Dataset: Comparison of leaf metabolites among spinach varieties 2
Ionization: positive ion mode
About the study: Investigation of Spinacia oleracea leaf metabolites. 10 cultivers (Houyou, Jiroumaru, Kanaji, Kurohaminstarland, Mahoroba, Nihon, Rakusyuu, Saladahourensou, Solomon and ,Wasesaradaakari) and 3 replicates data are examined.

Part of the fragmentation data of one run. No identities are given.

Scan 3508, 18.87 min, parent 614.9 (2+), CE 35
strong (>30%): 310.2 407.3 464.2 557.4 666.4 765.5 822.5 872.5 919.5
medium (5-30%): 213.2 357.3 508.9 563.3 567.3 648.4 662.4 747.5 766.5 804.6 901.5 920.4 1016.5

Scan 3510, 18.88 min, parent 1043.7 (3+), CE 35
strong (>30%): 983.2 986.4 988.8 989.5 1008.6 1009.5 1012.8 1018.1 1018.8 1022.4 1027.8 1028.4 1029.1 1370.3 1371.2 1428.4 1452.4 1483.7
medium (5-30%): 994.6 999.9 1011.7 1474.5

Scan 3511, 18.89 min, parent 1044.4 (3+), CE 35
strong (>30%): 989.6 1009.4 1012.7 1018.7 1019.5 1028.9 1483.7
medium (5-30%): 964.3 983.9 996.2 1003.4 1004.2 1006.9 1010.1 1013.6 1023.0 1026.1 1028.1 1031.4 1428.3 1429.1 1484.8

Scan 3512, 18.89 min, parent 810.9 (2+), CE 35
strong (>30%): 680.2 736.6
medium (5-30%): 666.2 722.6 727.8 737.5 788.2 793.2 1065.6 1164.6 1165.5 1221.6 1222.6
weak (<5%): 308.2 439.4 456.3 723.6 728.7 789.1 801.7 994.5 1066.6

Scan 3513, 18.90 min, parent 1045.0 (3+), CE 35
strong (>30%): 987.8 990.2 1004.5 1007.7 1010.3 1013.6 1019.5 1027.0 1029.5 1484.4
medium (5-30%): 968.8 984.3 996.5 1023.8 1028.9 1362.9 1371.7 1429.4 1430.3 1447.0 1453.8 1494.8

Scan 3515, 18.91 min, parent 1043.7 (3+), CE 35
strong (>30%): 987.2 989.1 1008.9 1009.7 1012.4 1013.2 1017.9 1018.5 1019.2 1022.8 1025.7 1028.1 1028.9 1427.7 1482.8
medium (5-30%): 964.0 980.3 986.4 1004.0 1361.1 1369.8 1370.7

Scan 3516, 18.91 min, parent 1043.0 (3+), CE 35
strong (>30%): 988.9 1008.9 1012.4 1018.1 1028.2 1482.9
medium (5-30%): 958.2 964.2 967.4 969.9 973.8 986.8 1003.0 1003.6 1006.5 1022.7 1024.4 1027.6 1370.0 1427.5 1428.1 1451.8

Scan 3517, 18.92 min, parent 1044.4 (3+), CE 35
strong (>30%): 989.6 1007.3 1009.5 1012.9 1018.7 1019.4 1022.5 1023.5 1028.6 1428.4 1483.9
medium (5-30%): 987.4 995.8 1003.6 1010.3 1013.5 1014.8 1029.3 1031.8 1371.3 1482.8 1484.9

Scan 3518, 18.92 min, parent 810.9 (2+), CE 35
strong (>30%): 680.1 736.6
medium (5-30%): 666.0 680.9 722.4 723.2 737.6 788.1 793.1 1065.6 1164.6 1165.5 1221.6
weak (<5%): 727.8 788.7 793.8 801.7 994.5 995.5 1066.6 1166.7 1222.6

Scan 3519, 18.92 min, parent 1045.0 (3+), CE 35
strong (>30%): 990.1 1010.2 1013.7 1019.4 1020.0 1029.2 1029.9
medium (5-30%): 965.2 970.9 984.4 987.5 990.9 1004.1 1007.7 1023.6 1032.7 1372.2 1400.5 1429.5 1430.4 1453.5 1484.8

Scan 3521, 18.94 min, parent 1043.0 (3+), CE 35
strong (>30%): 988.6 989.3 1000.0 1008.9 1012.7 1018.1 1018.9 1028.2 1028.8 1427.9 1483.3
medium (5-30%): 964.3 968.3 975.4 989.9 995.3 1006.8 1020.0 1022.0 1022.9 1031.6 1482.2

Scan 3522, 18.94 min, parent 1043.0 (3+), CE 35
strong (>30%): 988.9 1008.9 1012.4 1018.1 1027.9 1427.7
medium (5-30%): 952.2 964.1 970.2 982.9 987.0 992.9 1003.3 1022.2 1025.5 1028.5 1369.8 1370.6 1451.7 1479.9 1482.4 1483.1

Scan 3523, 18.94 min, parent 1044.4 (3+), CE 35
strong (>30%): 983.7 989.1 989.9 1003.6 1006.9 1009.3 1012.8 1018.5 1019.2 1028.4 1029.2 1371.1 1483.8
medium (5-30%): 959.0 986.9 996.0 1000.2 1010.1 1013.6 1023.4 1428.4 1481.6

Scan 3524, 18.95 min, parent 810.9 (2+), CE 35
strong (>30%): 680.0 736.6
medium (5-30%): 665.9 680.9 722.4 723.1 737.4 787.9 788.7 793.2 1065.4 1164.5 1165.6 1221.6
weak (<5%): 666.6 671.6 727.7 764.3 793.9 994.4 1066.9 1222.5

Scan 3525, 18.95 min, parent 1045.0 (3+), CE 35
strong (>30%): 990.0 1013.6 1019.5 1029.2
medium (5-30%): 959.2 968.9 984.7 987.7 988.5 996.7 1010.2 1012.9 1015.7 1024.0 1025.6 1026.7 1029.9 1372.2 1429.4 1453.4 1475.6 1484.5

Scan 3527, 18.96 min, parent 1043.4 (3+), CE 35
strong (>30%): 1009.2 1012.4 1018.4
medium (5-30%): 982.8 983.7 986.6 989.3 993.7 995.5 1003.4 1005.6 1006.5 1024.1 1024.8 1025.6 1028.0 1370.2 1427.7 1445.2 1452.1 1465.5 1483.3

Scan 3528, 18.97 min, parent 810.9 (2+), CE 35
strong (>30%): 680.1 736.6
medium (5-30%): 666.0 681.0 722.4 723.1 727.7 737.5 788.2 793.2 1065.6 1164.6 1165.6 1221.6
weak (<5%): 308.3 456.2 794.2 802.1 994.5 1066.5 1166.7 1222.7

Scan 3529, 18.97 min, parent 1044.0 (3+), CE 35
strong (>30%): 1012.7 1018.5 1028.6 1428.2 1483.5
medium (5-30%): 964.8 979.8 983.1 989.4 995.8 1003.3 1009.6 1015.3 1019.5 1022.6 1025.1 1025.9 1029.4 1370.5 1429.2 1445.5 1480.6

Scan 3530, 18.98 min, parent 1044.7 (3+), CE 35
strong (>30%): 990.0 1009.7 1013.2 1019.0 1023.1 1029.2
medium (5-30%): 953.5 959.2 972.7 980.6 981.3 983.9 996.1 1007.3 1010.5 1020.4 1026.1 1032.4 1371.8 1428.9 1481.4 1484.2

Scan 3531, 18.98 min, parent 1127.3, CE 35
strong (>30%): 1068.7 1108.7
medium (5-30%): 997.7 1067.6 1069.8 1108.1
weak (<5%): 656.6 768.4 840.5 858.3 865.6 866.7 883.0 884.5 902.9 1011.2 1012.4 1014.2 1041.0 1064.3 1109.6 1110.3

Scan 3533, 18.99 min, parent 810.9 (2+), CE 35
strong (>30%): 679.9 680.5 736.4 737.1
medium (5-30%): 666.1 722.7 728.0 788.2 789.1 793.6 801.8 994.4 1065.5 1066.6 1164.5 1165.6 1221.6 1222.7
weak (<5%): 308.3 456.3 667.0 792.7

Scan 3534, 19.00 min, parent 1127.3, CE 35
strong (>30%): 1068.5
medium (5-30%): 1040.7 1069.6 1098.8 1108.5
weak (<5%): 558.7 867.5 901.7 914.9 916.7 952.0 995.9 996.6 997.7 1066.7 1109.6

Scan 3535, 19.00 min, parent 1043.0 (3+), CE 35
strong (>30%): 989.0 1009.0 1012.4 1017.9 1018.6 1025.6 1028.1 1370.2 1427.9
medium (5-30%): 952.6 958.1 963.9 983.3 994.6 999.6 1002.9 1013.2 1014.2 1285.3 1451.2 1452.1 1482.8

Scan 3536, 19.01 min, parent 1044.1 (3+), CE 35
strong (>30%): 987.4 989.3 1012.4 1018.7 1028.4 1370.6 1428.2 1482.9
medium (5-30%): 958.1 983.8 986.6 1006.7 1009.0 1009.7 1013.2 1018.1 1019.7 1022.2 1025.9 1429.1 1480.3 1483.8

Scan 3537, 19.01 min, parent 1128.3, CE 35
strong (>30%): 1060.0 1069.6 1070.7 1109.7
medium (5-30%): 504.4 654.2 789.7 865.5 903.0 998.7 1025.8 1037.2 1052.5 1066.2 1068.6 1093.6 1110.9
weak (<5%): 1083.6

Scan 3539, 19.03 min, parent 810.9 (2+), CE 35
strong (>30%): 679.9 680.5 736.3 737.1
medium (5-30%): 666.2 722.6 788.1 789.0 793.0 793.6 801.7 994.4 1065.6 1164.5 1165.5 1221.6 1222.6
weak (<5%): 308.2 421.3 723.4 727.8 1066.5

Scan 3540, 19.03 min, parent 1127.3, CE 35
strong (>30%): 1068.6
medium (5-30%): 997.7 1066.3 1067.6 1069.8 1108.7
weak (<5%): 558.6 820.6 866.3 902.7 935.9 982.0 983.5 1011.1 1012.5 1040.7 1064.8 1080.6 1098.5 1099.8 1109.6 1110.2

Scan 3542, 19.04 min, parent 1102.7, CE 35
strong (>30%): 648.3 665.3 666.4 1084.6
medium (5-30%): 339.3 485.3 486.3 487.3 504.3 536.4 607.3 608.3 647.4 746.7 892.4 893.4 971.5 1043.5 1044.4 1074.5 1083.8
weak (<5%): 633.3

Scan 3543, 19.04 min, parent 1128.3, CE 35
strong (>30%): 1068.8 1069.6
medium (5-30%): 810.9 864.6 955.5 1042.1 1064.1 1065.8 1067.7 1071.0 1101.1 1109.7
weak (<5%): 456.5 768.7 881.2 894.0 914.4 952.7 998.1 1013.4 1110.5

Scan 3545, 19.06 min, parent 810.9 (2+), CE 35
strong (>30%): 680.0 736.4 737.0
medium (5-30%): 308.3 665.8 666.5 680.9 722.6 727.7 787.9 788.5 793.2 801.7 994.5 1065.4 1066.6 1164.5 1165.5 1221.7 1222.7
weak (<5%): 794.1 1166.7

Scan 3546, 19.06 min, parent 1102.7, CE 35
strong (>30%): 485.4 647.4 665.3 666.3 1084.6
medium (5-30%): 339.2 486.3 487.3 607.4 632.4 648.3 892.4 893.5 970.6 971.4 1043.3 1044.5 1083.7
weak (<5%): 391.3 536.1 608.3 860.5

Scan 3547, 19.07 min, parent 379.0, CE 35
strong (>30%): 310.0 311.0

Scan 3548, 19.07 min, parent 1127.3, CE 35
strong (>30%): 1067.8 1068.7 1069.7
medium (5-30%): 1108.7 1109.8
weak (<5%): 634.5 857.6 865.6 899.7 950.7 951.9 996.7 997.7 999.0 1024.7 1039.7 1040.7 1067.0 1098.8 1108.1

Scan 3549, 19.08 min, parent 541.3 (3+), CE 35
strong (>30%): 736.8
medium (5-30%): 491.5 509.9 526.0 737.5
weak (<5%): 453.9 456.3 482.4 497.8 529.6 533.6 583.3 626.5 680.2

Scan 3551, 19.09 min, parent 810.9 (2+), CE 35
strong (>30%): 680.1 736.6
medium (5-30%): 665.9 666.6 722.4 723.1 737.5 787.9 788.6 994.5 1065.5 1164.6 1165.5 1221.6
weak (<5%): 308.1 681.2 727.8 793.3 794.1 801.8 1066.6 1222.6

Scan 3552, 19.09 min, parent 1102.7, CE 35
strong (>30%): 665.3 666.3 1084.6
medium (5-30%): 339.4 485.3 486.3 607.4 647.3 648.4 834.4 891.4 892.4 971.5 1043.4 1044.5 1083.6
weak (<5%): 504.3 608.5 745.5 893.5 988.5 1074.5

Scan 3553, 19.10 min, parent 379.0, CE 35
strong (>30%): 311.0
medium (5-30%): 310.1

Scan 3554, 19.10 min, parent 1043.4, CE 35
strong (>30%): 983.2 986.4 989.0 1008.8 1012.4 1018.3 1028.2
medium (5-30%): 952.4 958.0 964.1 969.9 980.0 984.4 996.9 1003.1 1003.8 1005.7 1006.6 1009.6 1019.4 1022.3 1025.6

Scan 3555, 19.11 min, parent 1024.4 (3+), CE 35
strong (>30%): 964.3 969.9 1009.3 1341.6 1454.3
medium (5-30%): 940.8 945.1 967.9 970.5 976.2 990.1 995.3 998.9 1002.7 1003.8 1006.8 1342.5 1398.9 1399.7 1423.8 1451.8 1455.2

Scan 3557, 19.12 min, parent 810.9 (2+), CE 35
strong (>30%): 680.1 736.6
medium (5-30%): 666.0 680.9 722.6 737.4 787.9 788.7 793.3 1065.6 1164.5 1165.6 1221.5
weak (<5%): 308.3 723.5 727.8 728.7 794.0 801.6 994.5 1066.6 1222.6

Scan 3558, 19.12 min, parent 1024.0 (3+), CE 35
strong (>30%): 969.9 970.5 999.0 1003.7 1006.8 1008.7 1009.4 1399.2 1454.3 1455.1
medium (5-30%): 933.5 961.3 964.1 967.6 976.5 990.7 1342.2 1422.8 1423.8 1445.7 1452.3 1463.2

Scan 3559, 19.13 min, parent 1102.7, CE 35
strong (>30%): 648.4 665.3 666.3 1084.7
medium (5-30%): 339.2 485.4 486.3 487.3 607.3 608.4 647.4 892.2 893.4 971.6 1044.5 1084.0
weak (<5%): 391.3 504.2 537.3 746.2 988.7 989.5

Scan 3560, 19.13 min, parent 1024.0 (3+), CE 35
strong (>30%): 963.7 967.3 970.0 999.1 1003.0 1009.2 1341.6 1399.2 1454.0 1454.6
medium (5-30%): 940.5 946.4 950.9 960.3 962.1 985.5 990.4 993.2 995.2 1008.6 1451.4 1452.1

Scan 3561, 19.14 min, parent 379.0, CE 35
strong (>30%): 310.2 311.0

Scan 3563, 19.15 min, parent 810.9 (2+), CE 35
strong (>30%): 679.8 736.6
medium (5-30%): 666.0 680.5 722.6 727.8 737.4 788.2 793.1 1065.5 1164.5 1165.6 1221.7
weak (<5%): 308.2 728.7 789.1 793.8 801.7 994.5 995.6 1066.5 1222.6

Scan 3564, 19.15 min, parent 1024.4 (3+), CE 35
strong (>30%): 946.8 970.0 999.0 1003.5 1009.2 1341.8 1399.3 1454.3
medium (5-30%): 944.9 950.8 958.2 963.8 968.3 976.1 993.6 1005.6 1006.8 1012.5 1342.6 1422.9 1451.7 1455.2

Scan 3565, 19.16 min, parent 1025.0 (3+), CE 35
strong (>30%): 970.5 1009.4 1400.0 1454.8
medium (5-30%): 947.0 949.2 961.8 964.1 967.8 969.8 976.6 986.9 990.6 998.9 1000.1 1000.9 1003.6 1010.2 1012.8 1342.2 1399.3 1423.7

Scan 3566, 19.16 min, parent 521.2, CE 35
strong (>30%): 345.1
medium (5-30%): 363.4 503.3
weak (<5%): 161.1 163.3 193.1 213.1 261.2 262.2 281.4 283.5 313.0 315.2 319.3 338.0 341.6 359.5 391.2 490.5 513.0

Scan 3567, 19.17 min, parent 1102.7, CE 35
strong (>30%): 648.4 665.3 666.3 1084.7
medium (5-30%): 339.3 485.3 486.4 504.3 607.3 608.4 647.3 891.3 892.3 893.4 971.4 989.5 1043.6 1044.4 1074.5 1083.4
weak (<5%): 372.2 834.7

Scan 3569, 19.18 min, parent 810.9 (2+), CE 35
strong (>30%): 680.1 736.4 737.0
medium (5-30%): 665.8 666.4 681.0 722.6 727.7 788.1 793.4 802.1 994.5 1065.5 1066.5 1164.5 1165.5 1221.6 1222.6
weak (<5%): 308.4 723.4 1166.6 1223.5

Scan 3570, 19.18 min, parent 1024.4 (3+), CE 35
strong (>30%): 963.9 970.0 976.3 1003.2 1008.9 1009.6 1341.5 1399.2 1423.3 1454.0 1454.8
medium (5-30%): 941.5 948.6 958.0 967.9 968.7 986.7 990.0 995.1 999.4 1451.5 1452.4

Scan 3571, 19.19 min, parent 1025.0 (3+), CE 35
strong (>30%): 947.1 964.2 967.7 970.0 970.7 995.4 999.0 999.7 1000.7 1003.7 1006.6 1009.2 1010.0 1341.7 1342.8 1399.7 1452.5 1454.3 1455.2
medium (5-30%): 941.0 986.7 990.7

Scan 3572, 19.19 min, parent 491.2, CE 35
strong (>30%): 177.2 329.0 339.1 473.2
medium (5-30%): 145.0 195.1 295.2 321.3 347.3 375.1 393.2 400.0 405.1 412.8 429.3 445.5 453.3 456.5 459.4 476.5 477.1 481.0

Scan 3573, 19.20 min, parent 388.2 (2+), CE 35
strong (>30%): 328.7 379.4
medium (5-30%): 217.2 314.8 357.4 364.2 442.3 559.2 630.4
weak (<5%): 274.1 307.0 334.8 337.8 348.9 355.5 365.2 370.5 373.4 403.3 531.4 631.4 674.2

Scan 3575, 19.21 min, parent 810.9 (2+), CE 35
strong (>30%): 680.1 736.3 737.1 788.2
medium (5-30%): 666.1 681.0 722.7 727.6 793.3 801.7 994.5 1065.5 1164.5 1165.6 1221.5 1222.5
weak (<5%): 308.3 780.5 789.0 794.1 1066.6 1166.7

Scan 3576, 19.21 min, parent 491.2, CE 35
strong (>30%): 177.0 329.1 339.2 473.1
medium (5-30%): 195.1 328.4 338.6 429.3
weak (<5%): 145.1 153.1 249.3 280.1 311.9 347.5 357.2 371.4 403.0 437.3 445.2 479.3 481.5 482.3

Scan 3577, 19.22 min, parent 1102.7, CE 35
strong (>30%): 665.3 666.4
medium (5-30%): 339.3 485.3 486.3 487.3 607.2 608.3 647.3 648.3 834.4 891.5 892.5 1043.4 1044.6 1083.4 1084.8
weak (<5%): 372.2 504.3 970.5 1074.6 1084.2

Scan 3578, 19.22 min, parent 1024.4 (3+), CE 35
strong (>30%): 944.6 960.9 964.0 967.7 969.9 999.4 1006.6 1009.1 1009.8 1012.4 1341.8 1399.7 1423.4 1454.3 1455.0
medium (5-30%): 1000.4 1002.9 1003.7 1370.1 1399.0 1452.3 1459.3

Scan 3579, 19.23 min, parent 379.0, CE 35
strong (>30%): 310.1 311.0

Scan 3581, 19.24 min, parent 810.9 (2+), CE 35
strong (>30%): 680.1 736.5
medium (5-30%): 666.1 681.0 722.4 723.1 737.4 787.9 788.5 793.3 1065.5 1164.5 1165.5 1221.6
weak (<5%): 308.2 727.6 780.2 794.1 801.6 994.4 1066.5 1222.6

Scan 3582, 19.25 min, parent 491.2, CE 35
strong (>30%): 177.1 329.0 339.1 347.2 429.2 445.2 473.2
medium (5-30%): 145.0 195.2 338.4 367.2 465.7
weak (<5%): 149.2 217.2 287.1 289.3 321.4 337.4 387.1 389.2 400.9 431.1

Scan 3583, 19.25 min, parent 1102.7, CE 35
strong (>30%): 665.3 666.4 1084.5
medium (5-30%): 339.2 485.3 486.3 504.3 607.2 608.4 647.2 648.4 745.3 746.4 892.5 971.5 989.4 1043.4 1044.5 1083.4
weak (<5%): 487.3 514.2 970.5

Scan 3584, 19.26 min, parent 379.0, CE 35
strong (>30%): 310.0 311.0
